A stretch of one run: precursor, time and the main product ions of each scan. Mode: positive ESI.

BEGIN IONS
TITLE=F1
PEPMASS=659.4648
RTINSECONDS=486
99.0757 23
115.0747 22
117.0897 57
175.1300 96
186.1252 42
233.1700 60
313.1885 25
331.2045 47
371.2414 24
389.2151 20
389.2479 82
390.2538 49
447.2898 81
448.2908 37
487.3230 19
503.3059 26
505.3332 100
506.3405 28
563.3788 63
619.4146 19
621.4248 34
657.4282 21
END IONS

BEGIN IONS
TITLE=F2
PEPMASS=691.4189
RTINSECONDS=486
107.0470 2
115.0804 2
176.0787 2
184.0773 2
191.1464 2
193.1277 3
256.0717 2
279.2708 2
280.1195 3
281.1250 2
314.0868 2
351.1856 2
355.6780 3
377.3126 3
417.1781 2
443.2354 2
445.1767 2
549.4792 4
550.4865 3
552.4891 2
554.4012 2
691.4125 100
END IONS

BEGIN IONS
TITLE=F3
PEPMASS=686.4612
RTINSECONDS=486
149.0831 14
177.0926 10
219.1741 29
256.2535 11
265.1229 14
279.1219 100
280.1083 13
297.1783 10
305.2990 13
335.1158 11
335.1864 26
445.1786 57
446.1723 18
446.1919 18
447.1998 13
501.2556 23
502.2476 10
549.4839 10
549.5228 14
622.0620 10
644.3494 14
686.4689 10
END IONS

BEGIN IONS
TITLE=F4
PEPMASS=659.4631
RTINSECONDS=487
115.0709 62
117.0900 31
175.1323 53
233.1728 43
255.1552 26
312.1548 20
313.1953 42
343.2043 48
389.2560 78
390.2670 24
429.2935 21
430.2855 24
447.2960 100
488.3134 22
505.3441 45
506.3464 22
561.3508 24
563.3728 53
564.3748 35
621.4253 30
657.4106 25
659.4645 20
END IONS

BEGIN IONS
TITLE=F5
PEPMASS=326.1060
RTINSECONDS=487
111.0767 11
165.9763 71
166.9830 53
167.9893 23
183.8332 15
199.9640 100
200.9611 18
201.9608 33
209.8752 12
215.8802 7
216.1449 9
219.0711 9
225.1232 12
229.1954 8
242.2458 38
243.2545 17
324.3234 13
END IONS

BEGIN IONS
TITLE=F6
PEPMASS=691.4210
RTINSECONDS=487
97.1029 26
115.0846 37
154.1206 19
239.1278 16
267.1699 12
280.0577 19
280.1314 13
336.1772 18
339.2331 13
345.2127 13
359.0240 13
367.2821 14
391.3031 12
432.3245 12
442.2143 13
549.4971 22
550.4870 19
551.5124 17
572.1615 12
575.3734 12
632.4309 12
691.4134 100
END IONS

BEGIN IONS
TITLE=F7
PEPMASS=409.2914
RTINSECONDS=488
103.0395 17
144.0830 17
151.0681 7
154.9591 13
178.1073 6
185.0377 10
185.8827 6
187.1550 17
209.0629 7
263.1375 5
264.2419 11
267.0716 10
297.1650 100
298.1747 18
309.7910 9
323.1515 7
355.2129 11
362.3731 7
409.2950 61
END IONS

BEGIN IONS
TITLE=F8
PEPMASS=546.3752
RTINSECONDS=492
115.0781 5
137.0512 9
165.0528 9
183.0635 10
185.0802 5
207.0911 4
220.1373 5
232.9868 4
239.0488 6
250.1480 4
376.1861 6
388.0920 4
432.2433 5
433.1842 4
433.2446 8
434.2534 16
435.2543 7
489.3211 6
543.4204 17
544.3732 26
544.4277 14
546.3785 100
END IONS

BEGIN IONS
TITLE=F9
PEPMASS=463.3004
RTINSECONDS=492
107.0641 13
135.1165 15
140.0432 19
181.9438 15
189.1414 12
223.1040 14
235.1480 9
236.0143 16
237.1335 11
239.1305 13
257.1502 16
295.1163 10
297.0807 9
299.2221 11
327.1045 13
351.1718 8
352.1761 12
354.1904 8
364.2353 9
407.2339 13
461.2008 8
463.2992 100
END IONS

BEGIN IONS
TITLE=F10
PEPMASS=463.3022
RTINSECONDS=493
114.0575 13
141.0515 12
142.0573 13
237.1149 14
282.0635 8
300.7961 14
313.1875 10
351.1833 14
351.2646 5
353.1992 27
354.1885 8
362.2676 4
367.8264 6
385.1865 8
404.1155 8
405.2901 14
429.2714 5
461.1782 7
463.3010 100
END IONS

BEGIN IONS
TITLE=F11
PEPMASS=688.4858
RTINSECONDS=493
117.0890 48
140.0670 19
167.0900 20
175.1318 93
186.1238 22
233.1787 25
331.2098 20
365.1366 24
371.2247 22
389.2541 100
390.2561 29
430.9488 19
447.2818 54
447.3324 21
448.3002 21
449.2997 19
503.3221 36
505.3407 52
549.4935 22
550.4884 26
563.3698 37
621.4238 82
END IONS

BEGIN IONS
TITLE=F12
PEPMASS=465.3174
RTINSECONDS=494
117.0775 9
135.1162 9
137.1047 11
141.0508 28
153.0699 10
165.0537 12
223.0615 13
243.1288 12
250.1343 14
318.0511 8
327.8222 6
351.1758 23
351.2074 12
353.1943 21
367.7955 6
405.2944 12
417.1553 7
419.2601 9
429.2935 7
463.3065 32
463.4036 10
465.3192 100
END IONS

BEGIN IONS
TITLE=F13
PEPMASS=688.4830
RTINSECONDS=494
115.0720 23
117.0892 43
157.1162 26
175.1309 61
233.1779 26
255.1535 37
273.2053 22
331.2039 25
389.2473 100
390.2447 19
447.2906 80
448.2937 31
505.3334 27
549.4846 25
563.2973 21
563.3777 45
564.3867 37
565.3840 21
619.3983 21
621.4219 68
679.4715 19
680.4677 23
END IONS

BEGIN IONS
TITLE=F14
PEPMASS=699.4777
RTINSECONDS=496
133.1296 2
159.1485 2
164.0829 2
173.0761 2
175.1360 2
215.1316 2
310.1255 2
322.1563 2
389.2521 3
447.2849 5
506.3212 2
563.3735 2
603.5162 2
621.4039 3
622.4146 2
635.4268 2
661.4570 2
679.4642 2
690.4012 2
697.3411 2
697.4880 2
699.4722 100
END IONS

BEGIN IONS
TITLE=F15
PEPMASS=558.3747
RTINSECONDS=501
162.1257 20
177.0857 17
190.1226 22
197.0771 12
208.1359 13
234.1123 21
236.1252 52
237.1298 16
254.1385 28
276.1156 24
305.1641 27
334.1275 29
388.2437 49
389.2438 15
446.2541 52
447.2529 27
448.2582 25
498.3518 15
500.3716 90
501.3795 17
518.3476 12
558.3771 100
END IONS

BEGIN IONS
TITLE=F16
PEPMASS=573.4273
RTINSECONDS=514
123.0802 8
177.0847 37
207.0925 11
213.0719 9
237.1194 10
239.0585 15
247.1064 15
248.0855 13
257.1588 11
267.1506 9
284.1671 8
304.1538 8
313.1675 8
331.2354 17
331.3350 9
349.1695 13
377.2486 11
378.2392 12
461.2999 21
462.3033 19
472.4344 7
573.4224 100
END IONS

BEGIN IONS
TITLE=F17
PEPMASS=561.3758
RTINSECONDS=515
95.0779 9
107.0979 9
151.0711 11
168.0751 9
196.0660 12
201.1680 10
207.1305 10
209.1124 12
237.1099 100
251.0451 25
252.1263 12
281.1476 16
310.3155 8
377.1953 12
389.2260 12
449.2514 11
500.3987 8
505.3187 8
515.3192 8
541.4215 8
557.4470 9
559.3967 14
END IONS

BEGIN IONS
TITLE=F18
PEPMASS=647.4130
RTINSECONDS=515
124.0638 11
174.1261 14
216.1302 12
235.1272 21
245.1035 10
263.1218 33
279.1691 12
281.1414 24
282.1233 11
282.1420 11
371.3129 10
397.3365 16
426.1916 11
475.2734 22
495.3399 10
535.2827 27
587.4005 21
588.4307 15
591.2006 10
645.4554 30
645.5029 35
647.4111 100
END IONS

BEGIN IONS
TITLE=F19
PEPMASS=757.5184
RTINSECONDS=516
102.0634 3
117.0876 3
147.0648 3
157.1024 3
175.1338 6
191.9967 3
233.1761 4
256.8153 3
265.2488 4
344.1315 3
389.2346 3
413.2698 7
447.2904 3
505.3420 4
603.5287 7
618.5629 5
621.4144 5
716.7731 3
754.0449 3
754.5389 5
755.4957 3
757.5191 100
END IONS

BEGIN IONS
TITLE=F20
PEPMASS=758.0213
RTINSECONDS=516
119.0793 3
186.1206 4
269.0894 3
274.1892 3
288.1940 3
325.1246 3
390.2545 3
421.9931 3
447.2914 9
531.8916 3
563.3824 6
564.3798 3
575.4951 3
605.8014 3
617.5677 6
619.5471 4
619.5974 3
621.4159 4
660.3829 3
661.4402 3
721.4064 3
758.0222 100
END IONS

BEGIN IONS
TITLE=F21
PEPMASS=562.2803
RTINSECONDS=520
147.1166 2
163.1042 2
189.1323 3
191.1387 2
192.1413 2
227.1070 2
233.1530 8
245.1956 3
247.2035 100
248.2071 19
249.2126 4
251.0441 4
316.0832 3
339.2342 6
356.1130 5
357.1159 3
395.2892 5
396.3020 4
469.7341 2
506.2183 5
525.3072 2
562.2838 19
END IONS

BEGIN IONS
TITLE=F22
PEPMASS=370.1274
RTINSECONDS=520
147.0776 3
161.0381 4
165.9746 33
166.0341 8
166.9824 62
167.9876 9
168.9727 5
189.1297 4
199.9630 100
200.9667 24
200.9937 4
201.9562 21
202.0411 4
202.9587 3
204.1291 3
250.9708 3
261.0622 2
285.3000 7
286.0086 3
311.9838 3
314.0476 4
314.0677 5
END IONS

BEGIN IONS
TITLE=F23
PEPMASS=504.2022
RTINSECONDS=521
109.0979 16
167.9920 12
175.1119 16
191.1380 36
193.1199 9
205.1907 15
225.0880 10
251.0454 100
253.1517 11
330.0977 18
331.1041 15
333.2079 16
334.2108 13
356.1147 11
392.0689 10
404.3559 11
434.3126 14
448.2972 11
450.0983 17
457.2902 13
501.3892 11
501.5333 12
END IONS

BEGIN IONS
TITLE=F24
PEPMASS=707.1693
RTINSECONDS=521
109.0980 4
111.0668 3
125.0943 4
207.0303 7
224.0676 7
227.0325 4
281.0558 4
287.0051 10
289.1758 4
299.0606 7
300.0667 4
301.0912 5
324.9799 4
343.0052 4
355.0648 11
356.0711 11
357.0570 8
374.0840 5
378.2925 4
492.0648 4
705.4556 5
707.1625 100
END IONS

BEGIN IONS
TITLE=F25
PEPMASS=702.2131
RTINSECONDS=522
149.0430 24
223.0641 43
224.0563 11
225.0393 17
225.0633 13
226.0405 12
266.9994 40
267.0815 13
281.0483 26
285.0042 42
297.0810 11
299.0604 68
300.0517 19
341.0161 33
355.0692 100
356.0721 28
357.0602 32
358.0716 11
359.0226 39
371.1046 33
372.1071 10
429.0870 24
END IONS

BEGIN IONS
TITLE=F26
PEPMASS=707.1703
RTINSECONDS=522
118.0619 10
168.0547 8
177.0863 9
182.8698 10
186.0767 8
204.1286 8
223.0587 17
239.1245 9
249.1210 9
266.9934 12
308.1422 8
309.1588 8
355.0748 10
357.0668 20
359.0602 8
505.2921 9
533.2584 8
563.4932 16
593.4014 9
664.6691 8
703.4584 8
707.1701 100
END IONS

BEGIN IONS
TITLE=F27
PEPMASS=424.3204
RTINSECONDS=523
109.0637 5
149.1269 7
151.1490 6
167.9953 6
169.0062 11
201.9577 6
204.0309 8
220.1690 4
257.2301 7
288.1506 6
296.2534 5
311.2228 6
312.1906 13
323.0847 5
333.1298 7
367.2381 4
368.2511 10
369.2587 6
370.2686 4
382.2151 7
409.2970 8
424.3203 100
END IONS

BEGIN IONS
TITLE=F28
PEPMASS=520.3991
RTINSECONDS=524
148.0755 2
149.0940 8
181.1186 6
190.1219 16
191.1046 21
192.1042 3
208.1329 4
209.1161 10
219.0975 4
232.1300 13
236.1268 4
237.1110 4
250.1404 100
251.1452 17
254.1355 3
278.1370 25
279.1419 3
296.1474 27
297.1501 5
408.2736 10
409.2821 3
520.3938 54
END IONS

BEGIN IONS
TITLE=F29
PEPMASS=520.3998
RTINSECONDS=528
97.1030 10
133.1005 9
148.0789 9
149.0938 14
154.0941 8
162.9924 8
181.1191 7
182.0107 8
190.1204 19
191.1084 31
192.1088 18
208.1289 19
209.1166 14
219.1060 14
250.1059 9
250.1440 100
251.1447 27
278.1378 23
296.1519 15
297.1537 12
408.2722 39
520.3922 15
END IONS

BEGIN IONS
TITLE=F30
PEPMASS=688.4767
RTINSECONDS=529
188.1424 3
241.0737 3
249.1044 4
251.0912 25
259.1469 5
262.1490 6
290.1407 3
305.1678 3
307.1497 3
308.1494 10
433.2578 3
516.3283 9
517.3316 5
573.3954 3
575.3436 3
576.3503 5
577.3682 4
628.4605 23
629.4678 8
630.4492 5
686.4751 4
688.4781 100
END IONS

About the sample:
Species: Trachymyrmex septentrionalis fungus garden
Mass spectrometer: maXis
Study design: Fungus garden extracts from Trachymyrmex septentrionalis ant colonies were profiled by LC-MS/MS to test an ion identity networking workflow. The design is observational across colonies, with methanol blanks and a standard mix.
Sample: method: reverse phase C18, ESI positive, maXis Q-TOF; extract: dichloromethane-methanol 2:1; material: fungus garden; latitude and longitude as deposited: 34.58 N, 78.45 W
Study: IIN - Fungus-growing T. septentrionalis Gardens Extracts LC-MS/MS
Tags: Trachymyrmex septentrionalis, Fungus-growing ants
